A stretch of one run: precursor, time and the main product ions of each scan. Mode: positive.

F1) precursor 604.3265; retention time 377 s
major (>30%): [214.0504 / 413.2678 / 604.3245]
moderate (5-30%): [215.0536 / 414.2723 / 431.2771]
minor (<5%): [165.0938 / 192.0685 / 357.2777 / 449.2594]

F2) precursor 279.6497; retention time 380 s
major (>30%): [125.0034 / 184.0758]
moderate (5-30%): [79.0587 / 86.1014 / 95.0896 / 104.1113 / 136.9354 / 154.9458 / 198.9709 / 240.1032]

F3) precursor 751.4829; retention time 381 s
major (>30%): [751.4818]
moderate (5-30%): [679.4604]
minor (<5%): [131.0744 / 359.1756 / 680.4658 / 681.4724]

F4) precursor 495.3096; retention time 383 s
major (>30%): [495.3086]
moderate (5-30%): [104.1120 / 165.0972 / 179.0738 / 184.0770 / 327.1931 / 411.2507 / 457.2346]
minor (<5%): [195.0045 / 333.2429]

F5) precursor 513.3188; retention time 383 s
major (>30%): [513.3205]
moderate (5-30%): [511.3061]
minor (<5%): [151.0740 / 411.2488 / 413.2263 / 449.2568 / 473.1901 / 493.2945 / 495.3136 / 511.2250]

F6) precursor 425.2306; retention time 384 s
major (>30%): [425.2325]
moderate (5-30%): [95.0909 / 109.1055 / 121.1044 / 133.1046 / 147.1199 / 184.0748 / 355.2667 / 411.3271 / 422.3269]

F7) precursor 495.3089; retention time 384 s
major (>30%): [495.3093]
moderate (5-30%): [165.0936 / 184.0765 / 327.1958 / 411.2550]
minor (<5%): [179.0724 / 337.2072 / 355.1874 / 367.2124 / 412.2559]

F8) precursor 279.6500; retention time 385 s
major (>30%): [104.1117 / 184.0767]
moderate (5-30%): [112.9952 / 125.0038 / 131.0053 / 136.9353 / 154.9456 / 180.9610 / 198.9706 / 216.9825]

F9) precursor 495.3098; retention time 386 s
major (>30%): [495.3094]
moderate (5-30%): [327.1955 / 411.2524]
minor (<5%): [165.0936 / 184.0752 / 337.2071 / 355.1918 / 395.2253 / 412.2583 / 477.2958]

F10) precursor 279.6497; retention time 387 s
major (>30%): [104.1117 / 184.0761]
moderate (5-30%): [112.9953 / 125.0035 / 131.0057 / 136.9346 / 162.9507 / 180.9606 / 198.9710 / 216.9809]

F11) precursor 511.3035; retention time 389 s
major (>30%): [511.3027]
moderate (5-30%): [184.0790 / 369.2014 / 493.2913 / 509.2891]
minor (<5%): [104.1130 / 337.2770 / 395.2589 / 494.2908 / 495.3073]

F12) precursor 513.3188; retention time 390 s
major (>30%): [511.3033 / 513.3191]
minor (<5%): [107.0915 / 151.0808 / 184.0765 / 369.2051 / 395.2678 / 493.2907 / 494.3010 / 503.3120]

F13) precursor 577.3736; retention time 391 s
major (>30%): [141.0219 / 257.1926 / 383.3322 / 384.3358 / 401.3424]
moderate (5-30%): [97.0687 / 109.0692 / 271.2071 / 365.3212 / 402.3476]

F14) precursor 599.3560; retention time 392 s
major (>30%): [199.0240 / 217.0342 / 423.3239 / 424.3306 / 441.3354 / 599.3557]
moderate (5-30%): [405.3155 / 442.3391 / 465.3347 / 596.8376]

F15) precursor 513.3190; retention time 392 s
major (>30%): [511.3039 / 513.3193]
moderate (5-30%): [493.2941]
minor (<5%): [131.0727 / 146.9854 / 184.0785 / 313.2740 / 338.2751 / 459.2527 / 510.3009]

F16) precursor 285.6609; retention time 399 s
major (>30%): [104.1120 / 180.9624 / 184.0767 / 216.9826]
moderate (5-30%): [112.9955 / 125.0040 / 131.0040 / 136.9360 / 172.9579 / 198.9697]

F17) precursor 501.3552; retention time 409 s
major (>30%): [501.3557]
moderate (5-30%): [499.3777]
minor (<5%): [184.0768 / 185.0770 / 337.2717 / 341.2419 / 350.2362 / 445.2700 / 498.3372 / 498.3687]

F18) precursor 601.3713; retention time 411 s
major (>30%): [199.0242 / 217.0352 / 425.3403 / 426.3436 / 601.3715]
moderate (5-30%): [163.0052 / 181.0141 / 233.0005 / 293.0205 / 367.3386]

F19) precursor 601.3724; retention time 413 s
major (>30%): [199.0243 / 217.0349 / 425.3408 / 426.3434 / 601.3723]
moderate (5-30%): [163.0037 / 165.0943 / 181.0147 / 200.0270 / 427.3486]

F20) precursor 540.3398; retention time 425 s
major (>30%): [540.3393]
moderate (5-30%): [504.3293]
minor (<5%): [175.1364 / 233.1757 / 466.3507 / 477.2675 / 504.8264 / 511.3418]

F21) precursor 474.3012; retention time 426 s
major (>30%): [474.3015]
moderate (5-30%): [131.0745 / 165.0940 / 201.0978 / 438.2906 / 438.7932]
minor (<5%): [93.0746 / 201.0094 / 471.3386]

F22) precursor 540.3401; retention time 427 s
major (>30%): [540.3373]
minor (<5%): [117.0942 / 131.0770 / 204.0760 / 497.3563 / 511.8421 / 537.3633]

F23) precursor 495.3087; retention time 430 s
major (>30%): [495.3077]
minor (<5%): [86.1015 / 95.0922 / 98.9897 / 116.0753 / 117.0971 / 184.0769 / 493.2845]

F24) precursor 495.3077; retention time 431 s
major (>30%): [495.3082]
minor (<5%): [98.9878 / 104.1106 / 116.0752 / 155.0140 / 184.0759 / 460.3007 / 467.3042 / 493.3001]

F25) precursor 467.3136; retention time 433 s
major (>30%): [467.3143]
moderate (5-30%): [151.0800 / 317.2458 / 464.3035 / 465.3002]
minor (<5%): [318.2521]

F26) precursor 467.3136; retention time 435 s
major (>30%): [467.3130]
moderate (5-30%): [317.2480 / 465.2961]
minor (<5%): [135.1201 / 151.0794 / 167.1098 / 194.1316 / 318.2463]

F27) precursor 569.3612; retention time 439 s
major (>30%): [569.3607]
moderate (5-30%): [165.0948]
minor (<5%): [117.0962 / 142.9426 / 175.1333 / 233.1797 / 361.1837 / 533.3505 / 540.3660 / 540.8636]

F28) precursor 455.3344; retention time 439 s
major (>30%): [455.3352]
moderate (5-30%): [115.0410 / 123.1199 / 133.1033 / 147.1233 / 149.1375 / 151.0811 / 161.1346 / 165.0973 / 243.1376]

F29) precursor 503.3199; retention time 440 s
major (>30%): [467.3124 / 503.3216]
moderate (5-30%): [230.1220 / 467.8139 / 468.3097 / 487.3134 / 501.3571]
minor (<5%): [461.2686]

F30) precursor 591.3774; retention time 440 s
major (>30%): [591.3745]
moderate (5-30%): [151.0797 / 191.1092]
minor (<5%): [103.0436 / 117.0954 / 148.0066 / 175.0772 / 175.1371 / 399.3632 / 521.2984]

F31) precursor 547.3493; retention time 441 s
major (>30%): [547.3483]
moderate (5-30%): [184.0780 / 487.2802]
minor (<5%): [104.1119 / 117.0933 / 175.1360 / 375.1987 / 505.3177 / 518.3460 / 523.3274]

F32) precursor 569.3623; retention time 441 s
major (>30%): [569.3610]
moderate (5-30%): [165.0940]
minor (<5%): [131.0759 / 151.0788 / 157.1078 / 361.1856 / 477.2672 / 533.3478 / 535.3148 / 540.3601]

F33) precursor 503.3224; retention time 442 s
major (>30%): [467.3089 / 501.3533 / 503.3208]
moderate (5-30%): [353.2014 / 403.2328 / 467.2669 / 467.8133 / 468.3162]

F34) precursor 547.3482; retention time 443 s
major (>30%): [547.3483]
moderate (5-30%): [104.1127 / 184.0759 / 487.2781]
minor (<5%): [185.0797 / 488.2900 / 518.3451 / 519.3307 / 523.3355 / 524.3287]

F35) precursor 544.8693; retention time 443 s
major (>30%): [487.2799]
moderate (5-30%): [103.0436 / 117.0993 / 175.1381 / 184.0773 / 523.3301]

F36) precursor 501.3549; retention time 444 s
major (>30%): [501.3564]
moderate (5-30%): [499.3796]
minor (<5%): [467.3115 / 467.8109 / 498.3252 / 499.3397]

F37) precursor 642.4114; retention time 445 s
major (>30%): [165.0945 / 469.3662 / 642.4083]
moderate (5-30%): [131.0754 / 199.0241 / 470.3720 / 606.3940 / 606.8925]
minor (<5%): [241.0314 / 429.3708]

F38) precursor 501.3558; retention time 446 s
major (>30%): [501.3551]
minor (<5%): [499.2960 / 499.3484 / 499.3723]

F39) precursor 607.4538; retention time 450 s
major (>30%): [165.0938 / 607.4539]
moderate (5-30%): [137.1008 / 166.0966 / 337.2338 / 605.3747 / 605.8732]
minor (<5%): [205.1265 / 293.2099 / 569.8636]

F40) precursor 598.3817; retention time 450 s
major (>30%): [598.3806]
moderate (5-30%): [562.3730 / 562.8734]
minor (<5%): [117.0949 / 131.0777 / 175.1345 / 186.1315 / 403.3642 / 462.2683]

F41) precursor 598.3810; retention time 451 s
major (>30%): [598.3807]
minor (<5%): [117.0929 / 131.0734 / 175.1382 / 361.1842 / 457.3351 / 562.3358 / 562.3704 / 569.3802 / 593.3616]

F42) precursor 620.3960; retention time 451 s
major (>30%): [620.3959]
moderate (5-30%): [165.0938]
minor (<5%): [117.0952 / 157.1082 / 175.1384 / 233.1773 / 405.2085 / 584.3906 / 591.3912 / 617.3863]

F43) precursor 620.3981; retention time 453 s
major (>30%): [620.3940]
moderate (5-30%): [165.0950]
minor (<5%): [117.0956 / 166.1010 / 175.1343 / 233.1781 / 353.2005 / 405.2125 / 521.2877 / 584.3916]

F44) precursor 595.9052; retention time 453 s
major (>30%): [117.0959 / 157.1266 / 175.1360 / 361.1857 / 419.2279 / 447.2928 / 457.3321 / 477.2794 / 569.3782 / 569.8724]

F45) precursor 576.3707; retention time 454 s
major (>30%): [576.3694]
minor (<5%): [103.0430 / 117.0951 / 175.1357 / 317.1660 / 375.1964 / 433.2481 / 540.3505 / 547.3570 / 573.3633]

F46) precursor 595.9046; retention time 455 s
major (>30%): [103.0446 / 117.0940 / 175.1352 / 176.1437 / 361.1806 / 535.3124 / 593.3451]

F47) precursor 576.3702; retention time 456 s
major (>30%): [576.3673]
minor (<5%): [103.0417 / 117.0965 / 547.3707 / 573.3442 / 574.3619]

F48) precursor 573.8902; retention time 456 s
major (>30%): [103.0433 / 117.0940 / 175.1355 / 375.1988 / 433.2378 / 491.2802 / 547.3648 / 571.3849]

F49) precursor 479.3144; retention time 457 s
major (>30%): [479.3138]
moderate (5-30%): [165.0943 / 327.1949 / 395.2555]
minor (<5%): [187.0383 / 328.1927 / 396.2578]

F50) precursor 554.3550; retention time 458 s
major (>30%): [554.3539]
moderate (5-30%): [525.3464]
minor (<5%): [117.0948 / 313.2039 / 389.2151 / 447.2657 / 525.8596]

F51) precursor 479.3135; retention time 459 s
major (>30%): [479.3136]
moderate (5-30%): [133.0910 / 165.0940 / 395.2568]
minor (<5%): [327.1941]

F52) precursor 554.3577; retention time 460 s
major (>30%): [554.3547]
moderate (5-30%): [313.2747 / 525.3468]

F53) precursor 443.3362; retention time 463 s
major (>30%): [443.3352]
moderate (5-30%): [93.0753 / 95.0885 / 147.1193 / 151.0782 / 165.0943]
minor (<5%): [107.0901 / 161.1376 / 205.1253 / 335.1899]

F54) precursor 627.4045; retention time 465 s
major (>30%): [627.4017]
minor (<5%): [103.0441 / 117.0968 / 175.1382 / 361.1851 / 419.2281 / 477.2674 / 535.3095 / 593.3437 / 598.3951]

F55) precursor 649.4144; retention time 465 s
major (>30%): [649.4169]
moderate (5-30%): [117.0958 / 471.3812]
minor (<5%): [103.0427 / 131.0741 / 175.1361 / 313.1994 / 447.2924 / 579.3384 / 637.3828]

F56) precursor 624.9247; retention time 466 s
major (>30%): [117.0946 / 622.0301]
moderate (5-30%): [233.1773 / 361.1840 / 419.2227 / 535.3065 / 598.3976 / 598.9017 / 621.4158 / 623.0317]

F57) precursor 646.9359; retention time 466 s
major (>30%): [117.0940 / 471.3797 / 472.3886 / 643.4315]
moderate (5-30%): [175.1384 / 405.2118 / 463.2453 / 637.3831 / 643.9308]

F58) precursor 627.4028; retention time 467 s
major (>30%): [627.4025]
minor (<5%): [103.0432 / 117.0920 / 175.1356 / 313.2027 / 361.1820 / 419.2284 / 535.3041 / 593.3511 / 598.3978]

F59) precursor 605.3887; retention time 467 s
major (>30%): [165.0943 / 605.3886]
moderate (5-30%): [117.0948]
minor (<5%): [103.0425 / 166.0959 / 175.1343 / 431.3937 / 576.3876 / 602.3915 / 603.4023]

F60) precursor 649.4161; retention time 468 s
major (>30%): [649.4167]
moderate (5-30%): [117.0946 / 471.3829]
minor (<5%): [87.0493 / 131.0727 / 165.0970 / 279.2370 / 389.2541 / 472.3805 / 647.4322]

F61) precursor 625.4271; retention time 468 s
major (>30%): [622.0316]
moderate (5-30%): [103.0439 / 117.0979 / 131.0741 / 175.1368 / 279.2332 / 477.2833 / 535.3136 / 598.3986 / 623.0322]

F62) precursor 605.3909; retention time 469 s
major (>30%): [605.3890]
moderate (5-30%): [165.0931 / 603.4042]
minor (<5%): [87.0501 / 117.0918 / 175.1399 / 375.1992 / 431.3845 / 569.3821 / 576.3844]

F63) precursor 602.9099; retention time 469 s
major (>30%): [87.0510 / 117.0937 / 165.0945 / 601.3911]

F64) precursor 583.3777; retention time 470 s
major (>30%): [583.3776]
moderate (5-30%): [554.8764]
minor (<5%): [554.3749]

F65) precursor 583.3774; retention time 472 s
major (>30%): [583.3772]
moderate (5-30%): [117.0937]
minor (<5%): [131.0741 / 554.8882]

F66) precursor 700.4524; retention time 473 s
major (>30%): [700.4494]
minor (<5%): [87.0509 / 117.0906 / 118.0979 / 175.1371 / 233.1803]

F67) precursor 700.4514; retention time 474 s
major (>30%): [700.4490]
moderate (5-30%): [117.0947]
minor (<5%): [157.1049 / 175.1364 / 186.1294 / 233.1753 / 306.2781 / 355.2656 / 623.3655 / 671.4598]

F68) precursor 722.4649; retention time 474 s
major (>30%): [722.4627]
moderate (5-30%): [117.0958]
minor (<5%): [99.0861 / 175.1355 / 180.0913 / 186.1290 / 233.1788 / 313.1978 / 493.2612 / 609.3439]

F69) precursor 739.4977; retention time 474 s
major (>30%): [737.4868 / 737.9880]
moderate (5-30%): [86.1005 / 116.0761 / 117.0955 / 120.0852 / 175.1360 / 263.1422 / 459.3633 / 460.3599]

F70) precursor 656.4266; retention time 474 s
major (>30%): [656.4238]
moderate (5-30%): [117.0952 / 175.1352 / 620.4087]
minor (<5%): [87.0497 / 157.1259 / 361.1900]

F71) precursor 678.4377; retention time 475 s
major (>30%): [678.4358]
minor (<5%): [81.0358 / 99.0853 / 103.0440 / 117.0950 / 175.1359 / 233.1752 / 579.3289 / 649.4357 / 675.4356]

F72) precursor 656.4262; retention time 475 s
major (>30%): [656.4232]
moderate (5-30%): [117.0956]
minor (<5%): [131.0729 / 157.1057 / 233.1726 / 389.2580 / 477.2719 / 535.3098 / 620.4118 / 627.9237]

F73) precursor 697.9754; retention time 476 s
major (>30%): [117.0949 / 175.1352 / 694.4609]
moderate (5-30%): [87.0498 / 131.0758 / 157.1084 / 291.2216 / 389.2579 / 391.1946 / 694.9713]

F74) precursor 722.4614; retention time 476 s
major (>30%): [722.4630]
moderate (5-30%): [117.0961]
minor (<5%): [157.1272 / 175.1319 / 186.1266 / 233.1762 / 319.1360 / 435.2183 / 447.3008 / 667.3896]

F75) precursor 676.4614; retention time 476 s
major (>30%): [87.0494 / 117.0953 / 157.1250 / 175.1367 / 233.1774 / 291.2202 / 405.2075 / 447.2906 / 521.2997 / 649.4291]

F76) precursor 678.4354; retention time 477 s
major (>30%): [678.4357]
minor (<5%): [87.0492 / 117.0954 / 157.1057 / 175.1355 / 233.1784 / 255.1552 / 313.2018 / 405.2117 / 521.2950]

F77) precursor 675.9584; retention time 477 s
major (>30%): [103.0421 / 117.0952 / 157.1076 / 175.1379 / 389.2472 / 447.2915 / 579.3348 / 671.9451 / 672.4529 / 672.9470]

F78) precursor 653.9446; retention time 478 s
major (>30%): [115.0778 / 117.0955 / 175.1353 / 186.1279 / 233.1761 / 303.1393 / 419.2264 / 477.2630 / 593.3538 / 651.3869]

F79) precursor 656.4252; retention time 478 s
major (>30%): [656.4231]
minor (<5%): [117.0956 / 175.1353 / 233.1779 / 361.1841 / 389.2577 / 477.2685 / 535.3079 / 627.4237 / 651.3942]

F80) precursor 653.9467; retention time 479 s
major (>30%): [115.0805 / 117.0961 / 157.1247 / 175.1335 / 186.1258 / 233.1748 / 593.3472 / 650.4366 / 650.9448 / 651.4030]

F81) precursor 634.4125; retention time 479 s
major (>30%): [634.4111]
moderate (5-30%): [117.0960 / 175.1374]
minor (<5%): [103.0442 / 375.2043 / 389.2514 / 433.2413 / 491.2842 / 549.3207 / 607.3658]

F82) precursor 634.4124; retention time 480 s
major (>30%): [634.4124]
minor (<5%): [103.0436 / 117.0939 / 161.0844 / 175.1356 / 331.2095 / 433.2359 / 549.3297 / 607.3694 / 631.3951]

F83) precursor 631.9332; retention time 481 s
major (>30%): [103.0428 / 117.0955 / 175.1356 / 233.1775 / 375.2035 / 389.2537 / 433.2389 / 491.2821 / 605.4074 / 628.4261]

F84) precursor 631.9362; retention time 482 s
major (>30%): [103.0432 / 117.0948 / 133.0913 / 175.1352 / 233.1763 / 549.3253 / 605.4042 / 628.4251 / 628.9273]

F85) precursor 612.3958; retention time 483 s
major (>30%): [612.3971]
moderate (5-30%): [583.3931]
minor (<5%): [117.0948 / 261.2242 / 279.2312 / 280.2432 / 389.2509 / 583.9023]

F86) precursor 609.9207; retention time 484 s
major (>30%): [117.0941 / 175.1352 / 279.2320 / 326.2204 / 583.3939 / 583.8994]

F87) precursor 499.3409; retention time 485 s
major (>30%): [499.3407]
moderate (5-30%): [497.3604]
minor (<5%): [184.8941 / 481.3278 / 482.3316]

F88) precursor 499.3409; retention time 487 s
major (>30%): [499.3397]
moderate (5-30%): [497.3237 / 497.3626]
minor (<5%): [163.0798 / 481.3298 / 496.3077]

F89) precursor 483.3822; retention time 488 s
major (>30%): [481.3660 / 483.3816]
moderate (5-30%): [321.2772 / 480.3168 / 481.2557]
minor (<5%): [322.2767]

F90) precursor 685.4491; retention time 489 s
major (>30%): [685.4428]
minor (<5%): [103.0435 / 117.0951 / 175.1361 / 233.1760 / 389.2581 / 419.2254 / 535.3105 / 593.3488 / 651.3949]

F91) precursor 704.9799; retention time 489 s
major (>30%): [103.0434 / 117.0940 / 157.1258 / 175.1358 / 186.1294 / 233.1779 / 579.3416 / 637.3781 / 701.4722 / 701.9789]

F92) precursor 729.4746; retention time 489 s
major (>30%): [729.4715]
moderate (5-30%): [117.0947 / 175.1366]
minor (<5%): [103.0446 / 157.1073 / 186.1267 / 233.1788 / 391.1942 / 447.2974 / 449.2353]

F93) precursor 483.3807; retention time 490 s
major (>30%): [483.3802]
moderate (5-30%): [321.2833 / 322.2808 / 481.2602 / 481.3653]
minor (<5%): [480.3136 / 480.3550]

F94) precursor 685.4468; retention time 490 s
major (>30%): [685.4434]
moderate (5-30%): [117.0966]
minor (<5%): [175.1344 / 186.1281 / 233.1770 / 361.1888 / 419.2283 / 447.2957 / 593.3499 / 651.4008]

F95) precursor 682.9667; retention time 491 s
major (>30%): [103.0436 / 117.0944 / 147.0670 / 157.1078 / 175.1344 / 186.1288 / 233.1751 / 361.1853 / 651.3906 / 679.4502]

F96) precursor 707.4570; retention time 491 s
major (>30%): [707.4562]
moderate (5-30%): [117.0944 / 175.1357]
minor (<5%): [99.0836 / 304.2629 / 389.2511 / 405.2135 / 521.3012 / 579.3281 / 695.4178]

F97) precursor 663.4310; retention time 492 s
major (>30%): [663.4304]
moderate (5-30%): [117.0948]
minor (<5%): [103.0431 / 175.1347 / 233.1784 / 313.2045 / 389.2552 / 433.2427 / 491.2907 / 607.3593]

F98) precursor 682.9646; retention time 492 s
major (>30%): [99.0842 / 108.0900 / 117.0963 / 175.1369 / 205.1105 / 656.4390 / 678.9731 / 679.4614 / 679.9514]
moderate (5-30%): [680.4558]

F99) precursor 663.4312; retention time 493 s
major (>30%): [663.4323]
moderate (5-30%): [103.0427 / 433.2408]
minor (<5%): [115.0792 / 117.0952 / 133.0876 / 175.1378 / 255.1630 / 331.2140 / 491.2847]

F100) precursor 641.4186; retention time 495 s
major (>30%): [641.4193]
moderate (5-30%): [117.0948 / 612.9211]
minor (<5%): [99.0859 / 115.0796 / 233.1778 / 389.2154 / 447.2574 / 505.2955 / 621.3852]

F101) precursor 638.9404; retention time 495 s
major (>30%): [99.0867 / 117.0975 / 175.1361 / 447.2623 / 505.2948 / 612.4070 / 635.4323 / 636.3969]

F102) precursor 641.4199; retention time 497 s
major (>30%): [641.4187]
moderate (5-30%): [175.1378]
minor (<5%): [115.0810 / 117.0917 / 186.1259 / 233.1736 / 447.2593 / 612.4073 / 612.9184 / 621.3776]

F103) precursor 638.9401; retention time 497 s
major (>30%): [117.0603 / 117.0943 / 175.1352 / 337.0264 / 393.0857 / 525.1860 / 581.2452 / 612.4119 / 635.4360 / 636.0689]

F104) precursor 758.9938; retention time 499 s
major (>30%): [758.9930]
moderate (5-30%): [117.0957 / 186.1278 / 233.1772 / 739.4446]
minor (<5%): [175.1376 / 389.2500 / 391.1956 / 623.3586 / 681.4063]

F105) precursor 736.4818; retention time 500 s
major (>30%): [736.4786]
moderate (5-30%): [117.0947]
minor (<5%): [115.0779 / 157.1043 / 157.1240 / 175.1378 / 186.1265 / 233.1764 / 389.2501 / 637.3785]

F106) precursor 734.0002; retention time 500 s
major (>30%): [103.0430 / 117.0948 / 157.1268 / 175.1346 / 233.1780 / 730.4896]
moderate (5-30%): [87.0498 / 115.0790 / 133.0872 / 389.2489]

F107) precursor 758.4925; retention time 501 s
major (>30%): [758.4906]
moderate (5-30%): [117.0955 / 157.1256 / 175.1354]
minor (<5%): [103.0439 / 115.0793 / 233.1816 / 313.1998 / 505.3392 / 739.4454]

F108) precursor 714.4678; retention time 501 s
major (>30%): [714.4662]
moderate (5-30%): [175.1363]
minor (<5%): [117.0950 / 186.1264 / 389.2592 / 419.2278 / 477.2667 / 535.3065 / 651.3928 / 709.4371]

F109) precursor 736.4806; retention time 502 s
major (>30%): [736.4785]
moderate (5-30%): [447.2935]
minor (<5%): [99.0873 / 108.0886 / 117.0948 / 157.1075 / 157.1240 / 175.1367 / 389.2524 / 695.4231]

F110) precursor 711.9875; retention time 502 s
major (>30%): [99.0861 / 103.0435 / 117.0940 / 175.1324 / 186.1237 / 233.1788 / 447.2945 / 651.3787 / 709.1285 / 709.4350]

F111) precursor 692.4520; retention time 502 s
major (>30%): [692.4523]
moderate (5-30%): [117.0963 / 175.1342]
minor (<5%): [157.1253 / 375.1974 / 389.2547 / 447.2976 / 491.2794 / 607.3647 / 689.4397]

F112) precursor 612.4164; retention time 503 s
major (>30%): [612.4152]
moderate (5-30%): [117.0949 / 175.1349]
minor (<5%): [133.0900 / 313.1981 / 331.2133 / 389.2523 / 447.2946 / 505.3306 / 563.3778]

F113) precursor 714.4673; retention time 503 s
major (>30%): [714.4678]
moderate (5-30%): [117.0943 / 175.1349 / 593.3492]
minor (<5%): [87.0471 / 186.1284 / 389.2508 / 419.2267 / 447.2944 / 651.3959]

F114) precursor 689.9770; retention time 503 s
major (>30%): [99.0858 / 117.0946 / 157.1124 / 175.1341 / 186.1263 / 331.2117 / 389.2495 / 491.2824 / 607.3692 / 665.4095]

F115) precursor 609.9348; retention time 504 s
major (>30%): [108.0901 / 117.0938 / 175.1360 / 331.2116 / 369.3539 / 389.2534 / 447.2915 / 505.3337 / 563.3798 / 606.7243]

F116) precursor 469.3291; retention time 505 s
major (>30%): [187.0393 / 469.3258]
moderate (5-30%): [188.0423 / 205.0532]

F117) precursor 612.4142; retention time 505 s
major (>30%): [612.4136]
moderate (5-30%): [87.0495 / 117.0951 / 175.1378 / 186.1270 / 313.1914 / 389.2481 / 447.2873]
minor (<5%): [331.2115 / 563.3676]

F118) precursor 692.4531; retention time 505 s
major (>30%): [692.4539]
moderate (5-30%): [115.0792 / 175.1350 / 233.1769 / 447.2851 / 563.3839]
minor (<5%): [99.0843 / 117.0966 / 331.2088 / 389.2470]

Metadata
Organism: Mus musculus
MS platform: impact
Extract: 50% methanol
Material: feces
Method: LC-MS C18 positive ESI, maXis Impact
Time: day 3 post-infection
Latitude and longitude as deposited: 32.84 N, 117.26 W
Infection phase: post
Treatment: uninfected control
Health: healthy
Keywords: Chagas, fecal, Trypanosoma cruzi
Accession: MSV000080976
